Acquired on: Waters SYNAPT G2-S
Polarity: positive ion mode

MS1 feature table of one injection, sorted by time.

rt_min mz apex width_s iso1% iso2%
2.07 118.086 9.5e3 42 - -
2.07 531.278 9.0e3 34 - -
2.07 431.249 7.9e3 26 - -
2.07 205.097 7.2e3 46 - -
2.07 704.342 6.0e3 25 - -
2.07 378.167 5.8e3 39 - -
2.07 678.314 5.6e3 21 - -
2.07 652.295 5.3e3 16 - -
2.07 451.220 5.3e3 21 - -
2.07 538.250 4.8e3 39 - -
2.07 453.232 4.8e3 30 - -
2.07 352.185 4.6e3 30 - -
2.07 245.131 4.5e3 37 - -
2.07 429.233 4.3e3 35 - -
2.07 392.182 4.0e3 33 - -
2.07 473.271 4.0e3 25 - -
2.07 619.290 4.0e3 30 - -
2.07 500.271 3.9e3 26 - -
2.07 633.307 3.9e3 42 - -
2.07 130.065 3.8e3 47 - -
2.07 745.379 3.6e3 30 - -
2.07 468.244 3.5e3 39 - -
2.07 562.282 3.3e3 26 - -
2.07 561.252 3.1e3 21 - -
2.07 533.294 3.1e3 34 - -
2.07 285.156 2.8e3 26 - -
2.07 634.284 2.5e3 30 - -
2.15 263.140 3.6e4 18 - -
2.15 359.229 2.3e4 30 - -
2.15 201.123 2.2e4 35 - -
2.15 187.108 1.6e4 30 - -
2.15 460.276 1.6e4 18 - -
2.15 488.270 1.4e4 21 - -
2.15 228.134 1.2e4 38 - -
2.15 576.287 1.2e4 30 - -
2.15 199.180 1.1e4 25 - -
2.15 159.113 1.0e4 16 - -
2.15 703.362 9.1e3 17 - -
2.15 545.294 9.0e3 21 - -
2.15 486.292 8.4e3 22 - -
2.15 200.139 8.3e3 26 - -
2.15 673.353 8.3e3 18 - -
2.15 185.129 8.2e3 21 - -
2.15 503.282 8.0e3 30 - -
2.15 616.331 8.0e3 18 - -
2.15 502.286 7.9e3 42 - -
2.15 473.225 7.5e3 21 - -
2.15 590.300 7.4e3 35 - -
2.15 495.245 6.6e3 30 - -
2.15 340.186 6.6e3 25 - -
2.15 318.202 6.4e3 21 - -
2.15 157.133 6.2e3 47 - -
2.15 552.263 6.2e3 18 - -
2.15 104.053 6.1e3 25 - -
2.15 366.202 5.9e3 30 - -
2.15 689.347 5.9e3 18 - -
2.15 129.102 5.8e3 39 - -
2.15 602.314 5.5e3 25 - -
2.15 381.211 5.5e3 39 - -
2.15 558.279 5.2e3 34 - -
2.15 449.206 5.2e3 21 - -
2.15 609.286 5.0e3 21 - -
2.15 416.251 5.0e3 26 - -
2.15 157.097 4.6e3 30 - -
2.15 150.058 3.8e3 30 - -
2.15 606.274 3.6e3 42 - -
2.15 444.280 3.5e3 60 - -
2.15 508.276 3.4e3 26 - -
2.15 520.242 3.3e3 22 - -
2.15 707.334 3.1e3 30 - -
2.15 244.130 3.1e3 25 - -
2.15 477.236 3.0e3 46 - -
2.15 620.297 2.9e3 64 - -
2.15 315.167 2.4e3 51 - -
2.22 328.223 2.5e4 17 - -
2.22 575.303 1.7e4 25 36 -
2.22 561.287 1.7e4 26 - -
2.22 603.298 1.6e4 17 - -
2.22 261.160 1.2e4 17 - -
2.22 324.189 1.2e4 30 - -
2.22 360.212 1.1e4 30 - -
2.22 417.234 8.5e3 30 - -
2.22 171.113 8.3e3 34 - -
2.22 310.173 7.9e3 25 - -
2.22 578.281 7.9e3 26 - -
2.22 364.187 7.5e3 18 - -
2.22 475.275 7.4e3 30 - -
2.22 518.280 7.3e3 30 - -
2.22 503.272 6.3e3 22 - -
2.22 617.313 6.2e3 30 - -
2.22 430.266 5.3e3 34 - -
2.22 646.341 5.2e3 26 48 -
2.22 522.255 5.2e3 42 - -
2.22 302.207 4.8e3 55 - -
2.22 573.323 4.6e3 30 - -
2.22 635.306 4.3e3 30 - -
2.22 790.392 4.2e3 30 - -
2.22 588.297 4.2e3 34 - -
2.22 583.269 4.0e3 34 - -
2.22 637.316 3.6e3 25 - -
2.22 462.233 3.6e3 30 - -
2.22 555.251 3.3e3 39 - -
2.22 630.345 3.0e3 35 - -
2.30 442.269 3.3e4 22 - -
2.30 647.323 1.8e4 17 39 -
2.30 516.301 1.0e4 21 - -
2.30 461.260 9.6e3 34 - -
2.30 532.296 9.4e3 25 - -
2.30 506.261 7.3e3 21 - -
2.30 718.363 6.2e3 30 - -
2.30 233.165 6.0e3 46 - -
2.30 720.357 5.7e3 21 - -
2.30 589.319 5.5e3 30 - -
2.30 385.244 5.1e3 17 - -
2.30 592.299 4.6e3 35 - -
2.30 582.309 4.5e3 17 - -
2.30 759.382 4.4e3 30 - -
2.30 631.329 4.1e3 38 - -
2.30 675.315 3.7e3 22 - -
2.30 633.288 3.5e3 46 - -
2.30 581.291 3.4e3 42 - -
2.30 693.347 3.4e3 21 - -
2.30 536.273 3.4e3 39 - -
2.30 479.249 3.2e3 38 - -
2.30 577.264 3.1e3 17 - -
2.30 375.201 2.8e3 21 - -
2.36 537.260 1.3e4 17 - -
2.36 585.323 1.2e4 21 - -
2.36 445.265 8.3e3 26 - -
2.36 659.327 7.2e3 30 - -
2.36 603.333 6.7e3 21 - -
2.36 594.274 5.6e3 22 - -
2.36 712.319 5.0e3 25 - -
2.36 623.304 4.6e3 64 - -
2.36 591.279 4.3e3 39 - -
2.36 465.233 4.1e3 51 - -
2.36 457.265 3.9e3 17 - -
2.36 543.313 3.1e3 26 - -
2.36 521.276 3.0e3 25 - -
2.36 417.270 2.9e3 38 - -
2.36 574.301 2.7e3 46 - -
2.44 559.308 2.2e4 21 - -
2.44 690.336 1.6e4 30 - -
2.44 579.278 8.6e3 42 - -
2.44 438.237 7.7e3 16 - -
2.44 373.244 6.1e3 56 - -
2.44 624.283 5.8e3 12 - -
2.44 355.234 4.9e3 16 - -
2.44 752.342 4.7e3 25 - -
2.44 708.352 2.7e3 33 - -
2.51 374.228 1.3e4 17 - -
2.51 546.276 1.3e4 12 - -
2.51 509.260 1.1e4 26 - -
2.51 688.386 8.9e3 30 - -
2.51 562.291 7.5e3 26 - -
2.51 459.280 5.8e3 21 - -
2.51 501.303 5.6e3 25 - -
2.51 524.266 2.8e3 25 - -
2.57 685.343 1.8e4 30 - -
2.57 587.339 1.4e4 21 - -
2.57 534.259 1.4e4 21 - -
2.57 676.335 4.5e3 42 - -
2.57 548.274 4.3e3 30 - -
2.57 638.305 3.6e3 47 - -
2.57 528.301 3.4e3 21 - -
2.57 597.301 2.1e3 30 - -
2.57 522.770 1.7e3 17 - -
2.65 465.270 6.9e3 21 - -
2.65 522.291 5.5e3 43 - -
2.65 645.353 3.4e3 38 - -
2.65 702.364 3.1e3 47 - -
2.65 685.315 2.3e3 55 - -
2.65 599.339 2.1e3 38 - -
2.65 533.761 1.8e3 26 - -
2.71 710.334 3.8e3 51 - -
2.71 716.380 3.4e3 37 - -
2.71 594.313 3.2e3 30 - -
2.71 617.345 3.1e3 30 - -
2.71 688.335 2.5e3 33 - -
2.71 665.350 2.0e3 26 - -
2.71 691.329 1.8e3 25 - -
2.71 561.304 1.7e3 30 - -
2.71 583.319 1.7e3 33 - -
2.79 618.299 6.0e3 26 - -
2.79 653.313 5.9e3 17 - -
2.79 644.289 4.9e3 37 - -
2.79 665.316 3.8e3 35 - -
2.79 648.299 2.2e3 51 - -
2.79 667.303 1.8e3 26 - -
2.79 722.361 1.6e3 50 - -
2.85 506.265 5.7e3 14 - -
2.85 658.376 5.3e3 26 - -
2.85 159.091 4.8e3 25 - -
2.85 401.275 4.6e3 42 - -
2.85 637.286 4.2e3 21 - -
2.85 674.370 3.7e3 17 - -
2.85 235.108 3.6e3 25 - -
2.85 613.352 2.3e3 17 - -
2.85 508.242 2.3e3 33 - -
2.85 564.303 2.1e3 21 - -
